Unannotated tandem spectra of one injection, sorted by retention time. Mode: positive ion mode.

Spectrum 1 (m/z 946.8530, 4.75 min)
moz = [129.102,169.134,197.131,425.240,749.914,750.424,785.445,835.962,836.472,946.850];
h = [0.043,0.096,0.066,0.074,0.037,0.058,0.036,0.082,0.041,1.000];

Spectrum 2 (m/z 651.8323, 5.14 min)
moz = [120.081,229.120,244.094,276.135,326.172,327.178,337.107,357.178,425.240,538.324];
h = [0.492,0.601,0.262,0.207,1.000,0.188,0.412,0.226,0.269,0.233];

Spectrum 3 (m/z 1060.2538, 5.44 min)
moz = [183.148,185.164,211.147,213.158,227.103,270.182,326.174,383.261,1022.222,1060.255];
h = [0.049,0.046,0.057,0.048,0.095,0.146,0.059,0.051,0.047,1.000];

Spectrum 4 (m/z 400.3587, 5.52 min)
moz = [398.341,400.358];
h = [0.380,1.000];

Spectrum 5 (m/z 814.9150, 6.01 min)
moz = [120.082,184.134,229.120,244.093,276.136,326.172,327.177,425.242,455.215,569.254];
h = [0.423,0.341,0.607,0.199,0.257,1.000,0.155,0.301,0.427,0.186];

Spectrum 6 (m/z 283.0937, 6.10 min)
moz = [112.076,115.055,135.044,143.049,151.099,159.044,171.044,173.060,201.055,202.058];
h = [0.027,0.229,0.351,0.277,0.049,0.055,0.234,0.100,1.000,0.047];

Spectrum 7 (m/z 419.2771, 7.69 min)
moz = [339.222,357.235,419.279];
h = [0.143,0.051,1.000];

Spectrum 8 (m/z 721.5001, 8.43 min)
moz = [135.116,161.132,184.076,261.221,335.262,577.521,578.524,595.474,596.479,721.507];
h = [0.068,0.056,0.064,0.094,0.120,0.240,0.167,0.347,0.233,1.000];

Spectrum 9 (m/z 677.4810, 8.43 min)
moz = [184.077,337.104,365.136,366.146,576.504,677.479];
h = [0.027,0.051,0.092,0.024,0.037,1.000];

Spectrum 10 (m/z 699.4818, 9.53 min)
moz = [117.091,184.074,233.171,598.493,599.501,600.508,601.519,602.520,603.533,699.475];
h = [0.049,0.385,0.056,0.071,0.245,0.134,0.113,0.052,0.056,1.000];

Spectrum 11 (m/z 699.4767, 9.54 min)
moz = [184.074,186.122,337.278,339.288,563.379,598.483,599.503,600.506,601.523,699.477];
h = [0.271,0.079,0.081,0.064,0.059,0.085,0.448,0.235,0.164,1.000];

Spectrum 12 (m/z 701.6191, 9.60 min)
moz = [184.074,384.328,385.327,401.354,601.518,665.597,666.601,698.472,699.475,699.978];
h = [0.485,1.000,0.386,0.567,0.200,0.416,0.194,0.266,0.264,0.183];

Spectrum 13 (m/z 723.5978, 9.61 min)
moz = [95.086,184.073,361.274,362.278,578.526,595.474,596.477,599.518,601.515,723.602];
h = [0.036,0.047,0.253,0.053,0.033,0.129,0.062,0.038,0.038,1.000];

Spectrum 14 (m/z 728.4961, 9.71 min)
moz = [117.093,175.139,184.074,362.279,364.262,505.332,599.490,600.519,631.568,728.497];
h = [0.035,0.033,0.274,0.063,0.030,0.053,0.030,0.034,0.035,1.000];

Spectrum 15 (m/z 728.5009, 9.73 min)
moz = [117.090,184.074,337.105,362.277,389.246,447.292,563.378,599.503,600.506,728.498];
h = [0.042,0.370,0.082,0.046,0.047,0.062,0.041,0.090,0.053,1.000];

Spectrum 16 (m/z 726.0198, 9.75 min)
moz = [157.105,184.073,337.102,361.275,389.249,505.335,575.502,596.480,599.500,627.532];
h = [0.136,0.374,1.000,0.764,0.199,0.228,0.132,0.132,0.186,0.140];

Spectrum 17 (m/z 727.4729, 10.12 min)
moz = [184.075,337.268,589.531,599.508,605.551,631.569,673.447,674.126,704.973,727.469];
h = [0.135,0.073,0.059,0.092,0.071,0.053,0.080,0.054,0.075,1.000];

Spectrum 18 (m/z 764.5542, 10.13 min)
moz = [108.087,117.090,184.074,185.078,195.003,575.501,576.508,627.535,761.578,762.591];
h = [0.101,0.089,1.000,0.086,0.283,0.182,0.153,0.162,0.124,0.085];

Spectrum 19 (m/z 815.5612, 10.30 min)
moz = [125.002,184.074,185.078,337.105,389.252,673.614,674.618,675.623,813.684,815.561];
h = [0.018,1.000,0.063,0.051,0.018,0.088,0.031,0.017,0.030,0.419];

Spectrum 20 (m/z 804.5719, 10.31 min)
moz = [146.982,175.134,184.074,389.253,447.296,505.336,621.421,633.508,634.510,737.507];
h = [0.078,0.078,1.000,0.093,0.084,0.137,0.086,0.237,0.126,0.072];

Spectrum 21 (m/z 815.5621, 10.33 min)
moz = [184.074,185.078,389.258,447.291,563.377,621.425,673.616,674.614,813.691,815.562];
h = [1.000,0.059,0.016,0.018,0.017,0.021,0.120,0.042,0.029,0.575];

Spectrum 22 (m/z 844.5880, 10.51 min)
moz = [117.091,175.136,447.295,505.337,563.381,598.497,621.422,675.557,679.456,844.583];
h = [0.037,0.034,0.036,0.038,0.053,0.028,0.044,0.029,0.035,1.000];

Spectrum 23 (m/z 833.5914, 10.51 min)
moz = [117.092,175.133,184.074,233.176,505.335,563.376,575.505,576.508,621.421,679.462];
h = [0.133,0.120,0.146,0.100,0.119,0.126,1.000,0.338,0.173,0.133];

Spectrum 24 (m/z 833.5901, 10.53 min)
moz = [157.104,175.132,184.074,389.251,447.292,505.342,575.502,576.507,621.418,679.461];
h = [0.112,0.181,0.167,0.132,0.141,0.137,1.000,0.347,0.175,0.118];

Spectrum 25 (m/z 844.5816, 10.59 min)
moz = [117.096,389.252,563.383,597.492,598.497,622.421,659.605,675.553,737.501,844.581];
h = [0.036,0.039,0.045,0.143,0.059,0.036,0.037,0.097,0.040,1.000];

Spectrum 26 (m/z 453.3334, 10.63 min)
moz = [187.036,453.331];
h = [1.000,0.153];

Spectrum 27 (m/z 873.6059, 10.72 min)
moz = [157.127,175.132,186.123,389.249,447.294,505.335,563.378,679.461,737.500,873.601];
h = [0.026,0.029,0.030,0.038,0.042,0.038,0.047,0.050,0.057,1.000];

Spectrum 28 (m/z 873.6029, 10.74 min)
moz = [117.091,157.122,175.133,505.342,563.378,621.420,679.461,737.507,795.544,873.602];
h = [0.039,0.035,0.033,0.031,0.046,0.042,0.047,0.036,0.032,1.000];

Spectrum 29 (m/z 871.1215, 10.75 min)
moz = [117.091,157.125,175.135,389.247,447.298,505.333,621.414,633.506,679.451,737.505];
h = [0.735,0.702,1.000,0.757,0.904,0.824,0.750,0.680,0.680,0.765];

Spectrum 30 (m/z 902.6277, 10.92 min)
moz = [117.093,175.133,389.250,447.293,505.340,621.421,679.466,737.504,795.542,902.624];
h = [0.044,0.042,0.030,0.030,0.030,0.052,0.075,0.057,0.033,1.000];

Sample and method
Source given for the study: food metagenome
Instrument: maXis
Preparation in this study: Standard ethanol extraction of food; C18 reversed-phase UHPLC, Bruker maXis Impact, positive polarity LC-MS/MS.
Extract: ethanol
Material: food
Method: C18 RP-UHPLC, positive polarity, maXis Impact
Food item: Potato
Title: GFOP - Food - Plate9 complex
